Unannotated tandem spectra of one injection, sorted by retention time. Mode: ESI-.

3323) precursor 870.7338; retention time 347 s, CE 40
(78.9592, 9)
(96.9699, 4)
(201.0718, 40)
(202.0788, 100)
(203.0867, 87)
(424.7968, 4)
(444.9283, 3)
(576.8047, 6)
(817.2847, 3)
(860.3514, 3)

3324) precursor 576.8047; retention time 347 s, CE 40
(78.9591, 31)
(96.9697, 10)
(201.0715, 42)
(202.0788, 100)
(203.0872, 81)
(269.9686, 3)
(322.8516, 5)
(424.7953, 17)
(442.8092, 20)
(460.8131, 7)

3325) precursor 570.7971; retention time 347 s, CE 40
(78.9591, 17)
(96.9698, 13)
(201.0710, 38)
(202.0788, 100)
(203.0869, 78)
(300.8645, 7)
(318.8748, 6)
(336.8888, 3)
(389.8634, 3)
(436.7941, 6)

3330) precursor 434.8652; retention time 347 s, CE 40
(78.9591, 49)
(96.9697, 86)
(198.9181, 23)
(201.0717, 38)
(202.0788, 100)
(203.0869, 88)
(216.9292, 28)
(300.8593, 52)
(318.8752, 50)
(398.8323, 15)

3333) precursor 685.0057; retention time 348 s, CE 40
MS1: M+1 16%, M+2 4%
(78.9592, 72)
(96.9697, 26)
(198.9187, 13)
(201.0716, 12)
(202.0788, 30)
(203.0872, 26)
(240.9287, 11)
(241.0121, 12)
(323.0293, 20)
(587.0300, 100)

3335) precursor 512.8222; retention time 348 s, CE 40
(186.7842, 3)
(201.0717, 47)
(202.0788, 100)
(203.0871, 86)
(219.0792, 4)
(316.8686, 4)

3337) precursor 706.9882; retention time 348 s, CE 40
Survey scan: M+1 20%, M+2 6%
(78.9591, 100)
(96.9696, 32)
(201.0711, 31)
(202.0788, 84)
(203.0868, 71)
(241.0120, 20)
(323.0281, 30)
(587.0284, 40)
(609.0087, 24)
(706.9861, 32)

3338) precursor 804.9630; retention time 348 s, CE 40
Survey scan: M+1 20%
(78.9592, 29)
(96.9698, 12)
(201.0718, 35)
(202.0788, 100)
(203.0872, 87)
(240.9280, 5)
(300.8537, 8)
(323.0305, 10)
(609.0151, 6)
(706.9880, 29)

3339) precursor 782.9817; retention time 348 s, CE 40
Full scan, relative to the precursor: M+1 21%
(65.9913, 4)
(78.9589, 5)
(201.0717, 45)
(202.0788, 100)
(203.0868, 85)
(278.8725, 11)
(504.9323, 5)
(522.9413, 9)
(587.0226, 12)
(684.9960, 6)

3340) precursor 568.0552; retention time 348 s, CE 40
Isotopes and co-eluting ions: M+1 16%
(78.9591, 100)
(80.9633, 18)
(96.9696, 35)
(201.0716, 36)
(202.0788, 73)
(203.0872, 63)
(324.0323, 22)
(325.0315, 18)
(326.0353, 22)
(568.0542, 28)

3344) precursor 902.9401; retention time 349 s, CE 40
(165.8017, 3)
(201.0712, 40)
(202.0788, 100)
(203.0868, 95)
(769.9085, 3)

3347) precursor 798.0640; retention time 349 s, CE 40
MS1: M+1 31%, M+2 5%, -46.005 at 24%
(78.9592, 100)
(96.9697, 46)
(158.9253, 17)
(201.0717, 37)
(202.0788, 86)
(203.0871, 73)
(241.0125, 13)
(323.0291, 58)
(565.0481, 99)
(587.0287, 32)

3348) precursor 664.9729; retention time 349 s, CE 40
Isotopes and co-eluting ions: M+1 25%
(78.9592, 10)
(178.8839, 6)
(180.9000, 4)
(196.8952, 11)
(201.0712, 43)
(202.0788, 100)
(203.0867, 95)
(242.8560, 7)
(388.9494, 4)
(402.9942, 7)

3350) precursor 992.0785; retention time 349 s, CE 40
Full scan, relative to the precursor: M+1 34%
(78.9589, 14)
(96.9698, 4)
(201.0712, 42)
(202.0788, 100)
(203.0869, 85)
(322.8502, 3)
(323.0298, 7)
(565.0508, 14)
(624.4752, 3)
(631.6616, 3)

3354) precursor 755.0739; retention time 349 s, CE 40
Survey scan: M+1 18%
(78.9591, 78)
(134.0470, 18)
(158.9255, 40)
(201.0716, 51)
(202.0788, 100)
(203.0873, 91)
(272.9578, 13)
(408.0121, 55)
(426.0217, 7)
(755.0755, 15)

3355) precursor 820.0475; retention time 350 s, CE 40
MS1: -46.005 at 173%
(78.9592, 6)
(201.0715, 38)
(202.0788, 100)
(203.0874, 76)

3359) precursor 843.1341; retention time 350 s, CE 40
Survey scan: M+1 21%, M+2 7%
(78.9591, 100)
(96.9698, 12)
(176.9362, 7)
(192.0188, 5)
(201.0714, 21)
(202.0788, 55)
(203.0869, 49)
(210.0288, 47)
(289.9955, 15)
(421.0613, 14)

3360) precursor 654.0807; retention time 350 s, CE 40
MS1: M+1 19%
(78.9591, 100)
(96.9698, 4)
(180.9076, 19)
(198.9182, 40)
(201.0718, 21)
(202.0788, 56)
(203.0871, 49)
(210.0287, 16)
(278.8809, 4)
(311.9766, 26)

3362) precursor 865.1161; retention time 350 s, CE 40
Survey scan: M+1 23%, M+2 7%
(78.9591, 100)
(180.9074, 24)
(198.9184, 55)
(201.0714, 21)
(202.0788, 55)
(203.0868, 48)
(210.0286, 13)
(278.8802, 7)
(311.9768, 33)
(443.0464, 18)

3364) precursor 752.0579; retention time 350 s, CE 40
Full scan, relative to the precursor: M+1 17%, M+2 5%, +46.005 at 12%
(78.9591, 57)
(180.9078, 9)
(198.9188, 30)
(201.0715, 43)
(202.0788, 100)
(203.0868, 93)
(210.0288, 10)
(278.8745, 12)
(311.9774, 20)
(443.0440, 9)

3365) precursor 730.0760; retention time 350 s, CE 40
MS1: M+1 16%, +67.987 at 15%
(78.9592, 23)
(96.9699, 4)
(185.1679, 3)
(201.0717, 36)
(202.0788, 100)
(203.0869, 84)
(208.2107, 3)
(210.0294, 10)
(391.1034, 3)
(703.2354, 3)

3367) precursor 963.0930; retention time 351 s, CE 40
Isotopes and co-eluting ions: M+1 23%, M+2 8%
(78.9591, 32)
(176.9361, 4)
(180.9077, 7)
(198.9188, 17)
(201.0713, 44)
(202.0788, 100)
(203.0867, 89)
(210.0285, 5)
(311.9766, 7)
(443.0463, 11)

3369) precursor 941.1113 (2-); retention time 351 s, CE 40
(68.3447, 3)
(78.9592, 9)
(201.0717, 34)
(202.0788, 100)
(203.0872, 80)
(210.0298, 4)
(421.0620, 4)

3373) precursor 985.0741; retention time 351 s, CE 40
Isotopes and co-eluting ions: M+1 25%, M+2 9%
(78.9593, 15)
(96.9696, 4)
(180.9065, 5)
(201.0714, 38)
(202.0788, 100)
(203.0867, 94)
(300.8654, 12)
(318.8777, 7)
(431.9343, 6)
(544.9941, 5)

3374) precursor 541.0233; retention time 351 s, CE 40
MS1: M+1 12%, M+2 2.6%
(78.9592, 51)
(96.9699, 6)
(180.9083, 5)
(198.9185, 20)
(201.0714, 44)
(202.0788, 100)
(202.1030, 4)
(203.0873, 80)
(210.0282, 6)
(311.9761, 10)

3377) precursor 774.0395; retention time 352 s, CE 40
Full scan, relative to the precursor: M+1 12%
(78.9588, 14)
(201.0716, 38)
(202.0788, 100)
(203.0871, 92)
(300.8653, 9)
(318.8753, 4)

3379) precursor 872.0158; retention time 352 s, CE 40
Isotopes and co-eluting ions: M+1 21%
(78.9592, 7)
(201.0713, 41)
(202.0788, 100)
(203.0869, 91)
(471.5594, 3)

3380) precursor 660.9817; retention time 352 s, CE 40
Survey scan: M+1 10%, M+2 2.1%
(78.9593, 12)
(201.0715, 41)
(202.0788, 100)
(203.0519, 3)
(203.0874, 93)
(300.8641, 9)
(318.8759, 7)
(431.9348, 3)

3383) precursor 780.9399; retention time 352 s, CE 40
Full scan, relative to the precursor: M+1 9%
(78.9590, 7)
(99.0588, 3)
(201.0707, 39)
(202.0788, 100)
(203.0868, 92)

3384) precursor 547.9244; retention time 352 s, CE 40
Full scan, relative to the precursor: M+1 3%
(51.9784, 3)
(78.9593, 11)
(81.1151, 3)
(96.9697, 4)
(201.0715, 43)
(202.0788, 100)
(203.0868, 84)
(260.8674, 3)
(300.8632, 6)
(318.8757, 11)

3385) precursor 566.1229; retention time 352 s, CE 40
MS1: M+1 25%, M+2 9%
(78.9593, 9)
(201.0716, 44)
(202.0788, 100)
(202.9777, 4)
(203.0871, 84)
(306.0756, 6)

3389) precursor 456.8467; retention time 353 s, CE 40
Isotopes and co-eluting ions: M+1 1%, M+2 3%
(78.9592, 45)
(96.9697, 47)
(198.9183, 12)
(201.0712, 37)
(202.0788, 100)
(203.0872, 94)
(300.8636, 12)
(318.8792, 12)
(402.8160, 14)
(420.8204, 15)

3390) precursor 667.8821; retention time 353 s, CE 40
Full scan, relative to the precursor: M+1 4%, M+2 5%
(78.9593, 6)
(201.0714, 45)
(202.0788, 100)
(203.0871, 83)
(420.8167, 5)

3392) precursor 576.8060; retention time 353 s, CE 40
(78.9591, 29)
(96.9698, 9)
(201.0713, 38)
(202.0788, 100)
(203.0872, 81)
(322.8495, 6)
(402.8172, 5)
(424.7960, 11)
(442.8005, 17)
(460.8148, 10)

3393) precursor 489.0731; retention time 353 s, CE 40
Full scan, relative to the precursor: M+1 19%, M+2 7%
(128.0353, 5)
(150.0174, 7)
(181.0601, 6)
(201.0710, 37)
(202.0788, 100)
(203.0869, 90)
(326.0437, 8)
(328.0589, 26)
(397.1161, 7)
(489.0727, 7)

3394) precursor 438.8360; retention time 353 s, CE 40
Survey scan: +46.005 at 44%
(78.9592, 23)
(96.9695, 4)
(201.0711, 36)
(202.0788, 100)
(203.0515, 3)
(203.0869, 89)
(318.8752, 5)
(340.7435, 3)
(402.8145, 5)
(420.8155, 4)

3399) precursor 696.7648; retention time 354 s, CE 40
(78.9594, 15)
(106.8439, 3)
(144.9841, 3)
(201.0269, 4)
(201.0714, 40)
(202.0788, 100)
(203.0871, 86)
(544.7478, 3)
(562.7523, 5)

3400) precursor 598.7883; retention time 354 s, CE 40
(78.9591, 22)
(96.9695, 4)
(201.0713, 45)
(202.0122, 4)
(202.0788, 100)
(203.0867, 95)
(327.9617, 4)
(424.7906, 5)
(526.7399, 6)
(544.7452, 6)

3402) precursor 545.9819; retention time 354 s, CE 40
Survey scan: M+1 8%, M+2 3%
(78.9591, 15)
(134.0475, 5)
(201.0716, 33)
(202.0788, 100)
(202.1162, 4)
(203.0871, 84)
(224.8002, 4)
(346.0553, 4)
(426.0224, 6)
(448.0031, 10)

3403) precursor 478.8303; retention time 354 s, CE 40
(78.9590, 26)
(201.0716, 43)
(202.0788, 100)
(203.0874, 84)
(322.8514, 4)
(424.7963, 12)
(442.7982, 12)

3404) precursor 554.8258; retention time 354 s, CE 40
(78.9592, 8)
(96.9696, 6)
(138.0225, 3)
(201.0712, 35)
(202.0788, 100)
(203.0867, 90)
(300.8544, 6)
(402.8095, 4)
(420.8180, 5)
(438.8290, 4)

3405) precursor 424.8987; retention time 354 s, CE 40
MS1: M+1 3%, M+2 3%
(78.9590, 21)
(178.9606, 9)
(201.0712, 40)
(202.0788, 100)
(202.9747, 3)
(203.0870, 76)
(260.8931, 33)
(260.9622, 4)
(324.8871, 6)
(342.8954, 9)

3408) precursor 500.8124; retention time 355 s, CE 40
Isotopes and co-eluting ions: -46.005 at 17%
(78.9592, 32)
(167.1819, 3)
(188.1141, 3)
(201.0711, 37)
(202.0788, 100)
(202.1029, 5)
(203.0867, 84)
(446.7782, 7)
(464.7851, 9)

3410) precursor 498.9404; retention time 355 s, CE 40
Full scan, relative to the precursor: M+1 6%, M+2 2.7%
(78.9590, 23)
(96.9697, 27)
(201.0717, 38)
(202.0788, 100)
(203.0872, 82)
(259.0228, 18)
(300.8670, 5)
(318.8746, 5)

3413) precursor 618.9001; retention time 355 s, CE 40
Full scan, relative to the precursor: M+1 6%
(71.8808, 3)
(78.9593, 13)
(96.9700, 13)
(201.0715, 41)
(202.0788, 100)
(203.0875, 92)
(259.0234, 4)
(322.8483, 4)
(400.8795, 5)
(606.9382, 3)

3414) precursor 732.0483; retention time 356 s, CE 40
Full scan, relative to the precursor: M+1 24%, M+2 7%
(78.9590, 20)
(158.9256, 14)
(201.0713, 43)
(202.0788, 100)
(203.0871, 90)
(272.9570, 5)
(352.8325, 4)
(384.9844, 4)
(408.0073, 6)
(624.3396, 4)

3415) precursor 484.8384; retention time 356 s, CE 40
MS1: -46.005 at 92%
(59.0140, 4)
(78.9592, 23)
(82.9133, 4)
(201.0716, 46)
(202.0559, 7)
(202.0788, 100)
(203.0869, 95)
(278.8909, 5)
(360.8905, 4)
(384.8241, 17)

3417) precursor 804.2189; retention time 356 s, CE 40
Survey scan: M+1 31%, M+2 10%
(78.9592, 12)
(96.9698, 13)
(201.0711, 32)
(202.0788, 100)
(203.0866, 80)

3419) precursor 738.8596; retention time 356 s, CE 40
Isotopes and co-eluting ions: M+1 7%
(78.9592, 7)
(96.9698, 5)
(201.0714, 41)
(202.0788, 100)
(202.1028, 5)
(203.0520, 3)
(203.0869, 87)
(442.7988, 4)

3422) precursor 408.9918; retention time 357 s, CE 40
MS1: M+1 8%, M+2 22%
(78.9593, 8)
(81.9873, 4)
(96.9699, 20)
(143.0465, 4)
(198.9156, 3)
(201.0712, 42)
(202.0788, 100)
(203.0869, 82)
(272.0909, 7)
(289.0334, 7)

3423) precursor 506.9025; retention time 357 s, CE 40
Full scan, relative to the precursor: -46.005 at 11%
(73.9196, 3)
(78.9593, 11)
(201.0715, 46)
(202.0788, 100)
(203.0871, 100)
(260.8915, 22)
(324.8874, 3)
(342.8955, 7)
(343.2477, 3)

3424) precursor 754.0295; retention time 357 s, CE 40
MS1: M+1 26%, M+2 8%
(78.9591, 8)
(201.0717, 38)
(202.0788, 100)
(203.0870, 76)
(685.9602, 3)

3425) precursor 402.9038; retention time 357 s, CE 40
(78.9592, 26)
(158.9259, 7)
(201.0717, 44)
(202.0788, 100)
(203.0870, 84)
(278.8926, 7)
(320.9005, 8)
(384.8220, 7)

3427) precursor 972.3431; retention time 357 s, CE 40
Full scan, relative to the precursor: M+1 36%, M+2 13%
(75.0450, 3)
(78.9594, 8)
(201.0715, 42)
(202.0788, 100)
(203.0870, 99)
(451.2583, 3)

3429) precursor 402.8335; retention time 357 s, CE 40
(78.9592, 36)
(111.0194, 4)
(158.9259, 13)
(201.0713, 41)
(202.0788, 100)
(202.9784, 4)
(203.0871, 84)
(278.8914, 6)
(320.9010, 13)
(384.8226, 9)

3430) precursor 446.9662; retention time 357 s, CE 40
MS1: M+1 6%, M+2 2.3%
(59.0140, 13)
(78.9592, 13)
(200.9546, 22)
(201.0259, 8)
(201.0717, 41)
(202.0788, 100)
(203.0869, 80)
(282.9576, 11)
(434.1037, 4)

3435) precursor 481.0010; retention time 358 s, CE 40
(78.9592, 11)
(96.9700, 6)
(201.0714, 40)
(202.0788, 100)
(203.0871, 86)
(264.9260, 4)
(309.2254, 4)

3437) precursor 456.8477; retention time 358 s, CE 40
(55.0276, 3)
(78.9593, 11)
(96.9698, 12)
(201.0711, 40)
(202.0788, 100)
(203.0871, 97)
(300.8660, 5)
(328.3830, 4)
(420.8249, 5)

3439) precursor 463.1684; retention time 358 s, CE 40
(78.9593, 9)
(128.0359, 6)
(201.0715, 44)
(202.0788, 100)
(203.0869, 89)
(384.8222, 3)

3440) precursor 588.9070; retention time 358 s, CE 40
(78.9540, 3)
(78.9593, 9)
(84.9746, 3)
(122.9855, 6)
(201.0711, 42)
(202.0788, 100)
(203.0873, 91)
(215.1404, 4)

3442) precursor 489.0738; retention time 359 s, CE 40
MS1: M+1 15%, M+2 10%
(201.0717, 49)
(202.0788, 100)
(203.0875, 89)
(328.0601, 4)
(397.1170, 6)

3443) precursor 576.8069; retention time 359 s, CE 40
(201.0712, 45)
(202.0788, 100)
(203.0868, 91)
(391.0488, 3)

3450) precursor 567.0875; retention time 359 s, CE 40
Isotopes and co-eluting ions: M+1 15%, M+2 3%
(78.9591, 22)
(96.9698, 12)
(122.9855, 7)
(178.9733, 4)
(198.9184, 8)
(201.0714, 39)
(202.0788, 100)
(203.0873, 82)
(238.9120, 4)
(280.9206, 9)

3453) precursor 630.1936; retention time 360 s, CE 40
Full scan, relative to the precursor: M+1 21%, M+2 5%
(59.0138, 19)
(78.9591, 85)
(96.9697, 18)
(122.9854, 83)
(168.0433, 28)
(201.0708, 39)
(202.0788, 100)
(203.0872, 84)
(204.9886, 32)
(224.9337, 18)

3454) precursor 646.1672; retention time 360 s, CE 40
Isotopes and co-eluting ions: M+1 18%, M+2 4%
(59.0141, 3)
(78.9590, 34)
(96.9697, 100)
(122.9858, 6)
(201.0714, 42)
(202.0788, 97)
(202.1030, 5)
(203.0872, 93)
(280.0373, 17)
(606.9099, 4)

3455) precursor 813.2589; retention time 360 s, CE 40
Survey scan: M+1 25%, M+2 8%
(59.0139, 10)
(78.9591, 79)
(122.9854, 48)
(168.0434, 21)
(201.0717, 38)
(202.0788, 100)
(203.0874, 83)
(204.9890, 13)
(224.9343, 10)
(527.0965, 12)

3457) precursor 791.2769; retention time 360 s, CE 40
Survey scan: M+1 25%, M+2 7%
(59.0138, 47)
(78.9590, 76)
(96.9698, 13)
(122.9852, 29)
(168.0430, 52)
(201.0713, 39)
(202.0788, 100)
(203.0869, 94)
(242.0800, 24)
(445.0915, 12)

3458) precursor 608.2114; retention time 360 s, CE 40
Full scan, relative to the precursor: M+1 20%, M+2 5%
(59.0139, 43)
(78.9591, 56)
(96.9699, 7)
(168.0432, 44)
(201.0716, 38)
(202.0788, 100)
(203.0872, 82)
(242.0800, 15)
(323.0281, 7)
(424.9756, 15)

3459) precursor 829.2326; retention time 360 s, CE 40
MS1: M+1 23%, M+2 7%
(78.9591, 33)
(96.9697, 100)
(201.0715, 30)
(202.0788, 64)
(203.0873, 61)
(280.0360, 26)

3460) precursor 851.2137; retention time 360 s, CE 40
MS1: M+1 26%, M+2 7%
(78.9590, 48)
(96.9696, 47)
(122.9857, 11)
(198.9181, 9)
(201.0717, 41)
(202.0788, 100)
(203.0872, 82)
(242.9446, 8)
(381.9830, 17)
(565.0497, 13)

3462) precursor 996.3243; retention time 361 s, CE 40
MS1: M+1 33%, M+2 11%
(78.9590, 45)
(122.9852, 30)
(168.0428, 13)
(201.0712, 40)
(202.0788, 100)
(203.0871, 78)
(224.9338, 10)
(408.0006, 7)
(547.0392, 12)
(591.0671, 11)

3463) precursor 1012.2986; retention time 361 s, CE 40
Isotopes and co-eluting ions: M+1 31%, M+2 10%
(78.9591, 32)
(96.9697, 84)
(201.0715, 45)
(202.0788, 100)
(202.9521, 3)
(203.0870, 99)
(280.0359, 32)
(474.3923, 3)
(628.1564, 4)

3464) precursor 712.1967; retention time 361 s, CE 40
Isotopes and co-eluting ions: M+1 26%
(59.0139, 15)
(78.9591, 24)
(122.9855, 28)
(141.0174, 9)
(168.0438, 6)
(201.0716, 41)
(202.0788, 100)
(203.0877, 80)
(204.9888, 9)
(351.9935, 6)

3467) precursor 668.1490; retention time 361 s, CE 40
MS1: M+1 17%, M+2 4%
(78.9591, 38)
(96.9696, 38)
(122.9855, 8)
(198.9180, 15)
(201.0714, 38)
(202.0559, 5)
(202.0788, 100)
(203.0872, 89)
(242.9447, 9)
(381.9839, 22)

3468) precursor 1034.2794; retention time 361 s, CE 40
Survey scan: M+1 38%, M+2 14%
(78.9591, 35)
(96.9696, 27)
(122.9853, 11)
(176.9357, 5)
(198.9177, 8)
(201.0711, 43)
(202.0788, 100)
(203.0871, 82)
(381.9826, 6)
(565.0530, 15)

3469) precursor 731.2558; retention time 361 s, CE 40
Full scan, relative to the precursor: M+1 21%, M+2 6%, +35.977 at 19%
(61.9885, 10)
(78.9591, 52)
(96.9696, 19)
(122.9853, 45)
(168.0434, 11)
(201.0710, 41)
(202.0788, 100)
(202.9527, 17)
(203.0873, 87)
(445.0912, 11)

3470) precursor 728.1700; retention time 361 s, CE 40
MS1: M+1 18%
(78.9592, 12)
(96.9699, 11)
(122.9858, 6)
(201.0714, 43)
(202.0788, 100)
(203.0873, 95)

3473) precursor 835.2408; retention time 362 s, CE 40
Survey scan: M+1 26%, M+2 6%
(59.0140, 9)
(78.9590, 27)
(122.9852, 27)
(168.0436, 11)
(201.0721, 39)
(202.0788, 100)
(203.0874, 90)
(268.9588, 3)
(634.4257, 4)

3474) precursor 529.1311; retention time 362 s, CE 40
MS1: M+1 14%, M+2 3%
(59.0138, 23)
(78.9593, 15)
(96.9697, 4)
(122.9854, 31)
(141.0172, 11)
(201.0713, 43)
(202.0788, 100)
(203.0872, 84)
(204.9891, 12)
(268.9589, 4)

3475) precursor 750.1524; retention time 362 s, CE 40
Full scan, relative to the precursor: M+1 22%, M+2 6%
(78.9591, 22)
(96.9697, 11)
(122.9856, 9)
(198.9187, 5)
(201.0714, 44)
(202.0788, 100)
(203.0871, 87)
(280.9218, 4)
(344.8945, 5)
(606.8742, 4)

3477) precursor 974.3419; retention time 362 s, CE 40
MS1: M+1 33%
(59.0141, 4)
(78.9593, 24)
(96.9701, 8)
(122.9858, 13)
(168.0436, 9)
(201.0713, 45)
(202.0788, 100)
(203.0870, 89)
(424.9795, 5)
(628.1565, 10)

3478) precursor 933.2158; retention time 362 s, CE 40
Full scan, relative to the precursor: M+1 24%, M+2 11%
(78.9593, 13)
(96.9696, 8)
(122.9857, 8)
(201.0717, 44)
(202.0534, 3)
(202.0788, 100)
(203.0871, 83)
(344.8935, 7)
(380.2090, 3)
(613.0046, 3)

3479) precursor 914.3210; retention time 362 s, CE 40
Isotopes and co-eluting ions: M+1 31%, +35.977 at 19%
(61.9885, 6)
(78.9591, 37)
(96.9699, 7)
(122.9855, 19)
(201.0712, 52)
(202.0788, 100)
(203.0871, 93)
(306.0542, 6)
(445.0935, 7)
(628.1592, 7)

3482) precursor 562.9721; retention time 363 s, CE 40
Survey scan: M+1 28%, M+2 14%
(99.1156, 3)
(201.0715, 31)
(202.0788, 100)
(202.9791, 3)
(203.0870, 89)
(278.8718, 41)
(296.8831, 4)
(502.9529, 14)
(520.9605, 10)

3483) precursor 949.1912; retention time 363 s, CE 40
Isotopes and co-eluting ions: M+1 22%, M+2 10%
(78.9593, 14)
(96.9697, 22)
(198.8942, 3)
(198.9184, 8)
(201.0716, 40)
(202.0788, 100)
(203.0873, 87)
(216.9286, 7)
(356.3091, 3)
(586.9104, 3)

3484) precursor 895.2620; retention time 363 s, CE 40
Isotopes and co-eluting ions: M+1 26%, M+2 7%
(78.9593, 10)
(122.9858, 11)
(201.0714, 49)
(202.0788, 100)
(202.9771, 3)
(203.0871, 89)
(635.2712, 3)

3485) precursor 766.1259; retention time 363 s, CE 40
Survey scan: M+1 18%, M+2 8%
(78.9591, 15)
(96.9697, 29)
(198.9178, 11)
(201.0718, 38)
(202.0788, 100)
(203.0874, 84)
(216.9299, 12)
(571.0206, 3)

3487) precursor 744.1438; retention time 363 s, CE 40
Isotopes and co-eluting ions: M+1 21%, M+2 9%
(78.9592, 6)
(96.9698, 26)
(194.9471, 5)
(201.0713, 38)
(202.0788, 100)
(203.0870, 88)

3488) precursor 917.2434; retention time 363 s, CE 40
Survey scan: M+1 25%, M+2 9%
(59.0140, 3)
(78.9594, 9)
(122.9859, 12)
(201.0712, 40)
(202.0788, 100)
(203.0873, 87)
(272.7684, 3)
(606.8746, 4)

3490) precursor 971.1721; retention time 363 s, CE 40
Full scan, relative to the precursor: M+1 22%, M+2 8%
(78.9593, 9)
(96.9701, 9)
(122.9860, 3)
(198.9175, 3)
(201.0717, 40)
(202.0788, 100)
(203.0875, 81)
(300.8671, 5)
(587.0211, 3)

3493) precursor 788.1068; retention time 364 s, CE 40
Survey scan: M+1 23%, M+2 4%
(78.9591, 13)
(96.9701, 9)
(201.0712, 48)
(202.0788, 100)
(203.0869, 88)
(296.3355, 4)
(300.8643, 7)
(318.8756, 8)
(323.3272, 3)
(617.6769, 3)

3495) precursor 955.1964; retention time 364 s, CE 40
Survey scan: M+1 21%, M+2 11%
(78.9592, 11)
(122.9858, 10)
(201.0712, 42)
(202.0788, 100)
(203.0868, 86)

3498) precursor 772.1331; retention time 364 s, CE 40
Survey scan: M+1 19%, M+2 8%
(78.9593, 13)
(122.9853, 15)
(201.0718, 43)
(202.0788, 100)
(203.0874, 89)
(765.8411, 4)

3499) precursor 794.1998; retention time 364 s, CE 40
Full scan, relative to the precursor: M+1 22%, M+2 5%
(61.9885, 10)
(78.9592, 9)
(122.9856, 11)
(201.0715, 44)
(202.0788, 100)
(203.0870, 97)
(274.8415, 3)
(578.3763, 3)
(623.7593, 3)
(718.6533, 3)

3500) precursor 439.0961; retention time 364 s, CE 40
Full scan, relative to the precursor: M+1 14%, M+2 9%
(74.0251, 4)
(128.0354, 9)
(143.0468, 7)
(179.0477, 3)
(201.0717, 45)
(202.0788, 100)
(203.0875, 88)
(272.0887, 6)
(304.0616, 5)
(306.0777, 7)

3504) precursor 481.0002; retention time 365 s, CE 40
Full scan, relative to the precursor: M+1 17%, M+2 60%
(78.9592, 8)
(158.9257, 13)
(184.9328, 4)
(201.0250, 4)
(201.0716, 39)
(202.0788, 100)
(203.0874, 85)
(232.9541, 7)
(264.9272, 13)
(328.0087, 5)

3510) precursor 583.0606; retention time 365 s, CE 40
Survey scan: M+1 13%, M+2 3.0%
(78.9592, 11)
(96.9694, 17)
(201.0714, 44)
(202.0788, 100)
(203.0867, 88)
(216.9293, 5)
(260.8862, 3)

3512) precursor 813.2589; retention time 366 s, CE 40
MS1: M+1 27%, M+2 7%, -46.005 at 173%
(78.9593, 14)
(122.9851, 6)
(201.0716, 37)
(202.0788, 100)
(203.0872, 98)
(291.1640, 3)
(391.6856, 3)
(784.4899, 4)

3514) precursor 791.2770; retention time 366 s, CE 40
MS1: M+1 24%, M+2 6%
(59.0140, 5)
(78.9592, 6)
(201.0713, 38)
(202.0788, 100)
(203.0869, 84)
(606.9076, 4)

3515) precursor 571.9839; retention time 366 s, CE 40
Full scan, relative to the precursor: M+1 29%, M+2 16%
(78.9592, 4)
(113.9697, 3)
(201.0714, 45)
(202.0788, 100)
(203.0871, 88)
(260.8625, 5)
(278.8720, 20)
(441.5211, 3)
(511.9598, 7)
(529.9705, 9)

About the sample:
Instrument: Thermo Orbitrap Exploris 120
Preparation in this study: Cells extracted with cold 80% methanol, sonicated, dried and reconstituted. HILIC (Z-HILIC) LC with Orbitrap Exploris 120, negative ESI, full scan m/z 70-1050 at 120000 resolution, data-dependent MS2.
Run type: pooled QC
Sample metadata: chromatography: HILIC; Atlantis Premier BEH Z-HILIC Column (2.1 × 100 mm, 1.7 μm); material: Tumor cells
Study: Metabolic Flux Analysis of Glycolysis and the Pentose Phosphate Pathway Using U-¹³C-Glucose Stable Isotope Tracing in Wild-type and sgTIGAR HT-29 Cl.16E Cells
